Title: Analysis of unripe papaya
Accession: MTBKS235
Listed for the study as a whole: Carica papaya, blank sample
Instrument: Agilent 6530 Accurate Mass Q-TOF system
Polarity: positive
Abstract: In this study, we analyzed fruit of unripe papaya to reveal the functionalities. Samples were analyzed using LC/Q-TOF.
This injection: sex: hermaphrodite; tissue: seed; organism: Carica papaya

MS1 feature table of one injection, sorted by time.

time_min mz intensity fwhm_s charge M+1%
31.57 399.249 1.7e3 6 1 28
31.60 118.085 1.2e3 26 - -
31.61 261.239 2.3e3 20 - -
31.61 358.364 1.9e3 6 - -
31.62 396.325 1.3e3 4 - -
31.63 284.331 1.9e3 1 - -
31.64 299.181 1.8e3 6 - -
31.66 107.069 1.6e3 13 - -
31.67 270.167 1.7e3 22 - -
31.70 193.143 1.4e3 6 - -
31.74 427.314 1.4e3 7 - -
31.75 277.184 1.6e3 2 - -
31.76 279.157 1.7e3 24 - -
31.76 330.261 3.1e3 19 1 24
31.76 172.096 2.0e3 10 - -
31.76 284.328 1.7e3 24 - -
31.76 294.176 1.4e3 3 - -
31.77 310.198 1.3e3 6 - -
31.78 117.091 1.3e3 11 - -
31.79 149.022 1.6e3 15 - -
31.79 294.180 1.4e3 1 - -
31.79 240.130 1.2e3 9 - -
31.80 270.173 1.3e3 1 - -
31.81 279.155 1.6e3 2 - -
31.81 59.052 1.2e3 2 - -
31.84 522.244 1.2e3 4 - -
31.85 240.132 1.2e3 3 - -
31.86 199.167 1.2e3 17 - -
31.88 284.330 1.3e3 3 - -
31.89 270.168 1.4e3 9 - -
31.93 172.097 1.7e3 5 - -
31.95 111.115 1.3e3 1 - -
31.95 59.055 1.2e3 20 - -
31.96 207.169 1.9e3 9 - -
31.96 279.156 1.7e3 10 - -
31.97 360.177 2.9e3 8 - -
31.97 270.168 1.6e3 17 - -
31.97 281.171 1.2e3 3 - -
31.98 172.095 1.5e3 4 - -
32.00 185.116 1.8e3 4 - -
32.00 129.054 1.5e3 5 - -
32.00 130.049 1.3e3 38 - -
32.01 290.230 2.0e3 6 - -
32.01 281.167 1.3e3 2 - -
32.01 330.264 1.2e3 4 - -
32.02 391.281 1.3e3 23 - -
32.03 353.209 2.2e3 5 1 24
32.04 416.275 1.3e3 5 1 44
32.07 512.410 1.2e3 23 - -
32.08 207.030 1.2e3 6 - -
32.08 427.312 1.5e3 6 - -
32.09 298.080 2.7e3 6 - -
32.09 355.067 1.8e3 5 - -
32.09 281.048 1.8e3 6 - -
32.09 223.062 3.4e3 5 - -
32.09 299.079 2.1e3 4 - -
32.09 59.056 1.6e3 23 - -
32.10 164.077 2.4e3 9 - -
32.10 172.097 1.5e3 6 - -
32.10 427.064 1.3e3 6 - -
32.10 207.162 1.2e3 3 - -
32.10 167.054 2.7e3 5 - -
32.10 149.040 2.3e3 4 - -
32.11 420.150 3.1e3 6 1 43
32.11 391.107 2.7e3 5 - -
32.11 401.203 1.5e3 6 - -
32.11 374.096 1.3e3 5 - -
32.12 381.106 1.7e3 7 - -
32.12 411.090 1.7e3 6 - -
32.12 391.278 1.3e3 7 - -
32.13 172.095 1.5e3 6 - -
32.14 107.071 1.2e3 2 - -
32.14 361.184 1.3e3 7 - -
32.14 172.100 1.2e3 1 - -
32.15 149.031 1.7e3 2 - -
32.17 273.183 1.4e3 5 - -
32.18 164.077 1.7e3 5 - -
32.18 391.284 1.3e3 3 1 28
32.21 270.170 1.5e3 17 - -
32.23 269.245 1.2e3 6 - -
32.25 270.167 1.7e3 4 - -
32.27 468.384 1.2e3 10 - -
32.28 450.352 1.2e3 10 - -
32.29 452.319 2.2e3 51 - -
32.31 361.219 3.1e3 5 - -
32.32 383.200 1.7e3 5 - -
32.32 468.382 1.2e3 2 - -
32.32 172.096 2.0e3 34 - -
32.32 130.048 1.3e3 3 - -
32.33 392.268 1.7e3 6 - -
32.33 284.328 1.3e3 8 - -
32.33 171.147 2.2e3 44 - -
32.33 383.204 1.4e3 5 - -
32.33 378.246 1.2e3 6 - -
32.34 130.050 1.4e3 26 - -
32.34 391.282 1.5e3 9 - -
32.35 240.130 1.2e3 7 - -
32.35 230.247 1.2e3 4 - -
32.36 523.246 2.3e3 5 - -
32.36 471.341 1.2e3 3 - -
32.37 391.278 1.4e3 2 - -
32.37 507.368 1.2e3 3 - -
32.37 279.225 1.2e3 5 - -
32.38 563.271 1.3e3 4 - -
32.38 468.385 1.3e3 15 - -
32.39 117.091 1.3e3 29 - -
32.40 427.310 1.5e3 4 - -
32.42 230.244 1.4e3 13 - -
32.44 485.854 1.3e3 6 - -
32.44 450.353 1.3e3 11 1 35
32.45 424.359 1.2e3 11 - -
32.47 391.281 1.4e3 7 - -
32.48 229.232 3.1e3 5 - -
32.48 240.130 1.2e3 10 - -
32.49 485.355 1.6e3 7 - -
32.49 420.318 2.2e3 2 - -
32.52 57.070 2.8e3 5 - -
32.52 281.162 1.6e3 2 - -
32.53 274.187 2.4e3 4 - -
32.53 281.165 1.7e3 2 - -
32.53 304.295 1.4e3 5 - -
32.54 463.345 1.6e3 1 - -
32.55 223.096 1.3e3 5 - -
32.55 278.248 1.7e3 3 - -
32.56 449.324 1.3e3 3 - -
32.57 226.096 2.9e3 6 1 18
32.58 450.354 1.4e3 9 - -
32.58 270.167 1.3e3 11 - -
32.59 297.239 2.1e3 13 - -
32.60 424.358 1.5e3 14 - -
32.61 463.340 2.1e3 8 1 33
32.62 405.298 1.4e3 14 - -
32.62 311.201 1.5e3 3 - -
32.64 343.152 1.3e3 5 - -
32.64 207.090 1.2e3 3 - -
32.64 579.289 1.2e3 6 - -
32.65 130.051 1.3e3 10 - -
32.65 121.031 2.1e3 6 - -
32.66 59.058 2.4e3 22 - -
32.66 121.029 2.6e3 5 - -
32.66 280.290 1.8e3 4 - -
32.67 337.210 1.3e3 5 - -
32.69 228.198 1.7e3 4 - -
32.69 117.092 1.4e3 3 - -
32.70 441.320 2.1e3 7 2 47
32.71 228.193 1.9e3 7 - -
32.72 405.296 1.5e3 13 - -
32.72 270.168 1.3e3 3 - -
32.73 107.070 1.7e3 30 - -
32.73 172.094 1.4e3 4 - -
32.74 284.329 1.2e3 26 - -
32.75 130.049 1.3e3 6 - -
32.77 321.165 2.6e3 6 - -
32.79 130.158 1.3e3 20 - -
32.79 230.243 1.2e3 2 - -
32.80 279.286 1.3e3 2 - -
32.81 270.168 1.6e3 6 - -
32.82 240.131 1.2e3 4 - -
32.83 117.090 1.2e3 1 - -
32.84 228.195 2.3e3 14 - -
32.84 230.246 1.2e3 4 - -
32.84 207.163 1.2e3 11 - -
32.85 130.052 1.2e3 2 - -
32.90 172.099 2.0e3 2 - -
32.90 380.331 1.3e3 7 - -
32.90 301.139 1.2e3 5 - -
32.92 164.077 1.2e3 19 - -
32.92 427.310 1.3e3 12 - -
32.93 240.130 1.4e3 18 - -
32.93 130.050 1.6e3 5 - -
32.93 59.057 1.5e3 4 - -
32.94 228.195 2.8e3 11 - -
32.94 475.297 2.8e3 6 - -
32.94 230.245 1.3e3 5 - -
32.94 284.327 1.2e3 3 - -
32.96 492.323 2.5e3 6 - -
32.96 594.342 1.2e3 7 - -
32.96 270.167 1.5e3 9 - -
32.99 556.449 1.3e3 7 1 49
32.99 368.421 1.3e3 13 - -
33.00 324.285 1.2e3 2 - -
33.01 722.336 2.0e3 5 2 82
33.01 459.318 1.3e3 4 - -
33.02 432.307 1.9e3 5 - -
33.02 270.171 1.3e3 2 - -
33.03 324.287 1.5e3 3 1 32
33.04 337.214 2.3e3 3 - -
33.07 205.136 1.2e3 6 - -
33.09 130.157 1.6e3 15 - -
33.09 117.091 1.4e3 25 - -
33.10 304.296 1.3e3 2 - -
33.11 732.542 1.3e3 8 - -
33.14 130.052 1.4e3 6 - -
33.15 193.143 1.5e3 16 - -
33.16 688.508 1.2e3 2 - -
33.16 441.304 2.0e3 4 - -
33.16 172.096 1.9e3 26 - -
33.16 449.329 1.4e3 21 - -
33.17 240.134 1.2e3 2 - -
33.18 205.137 1.4e3 7 - -
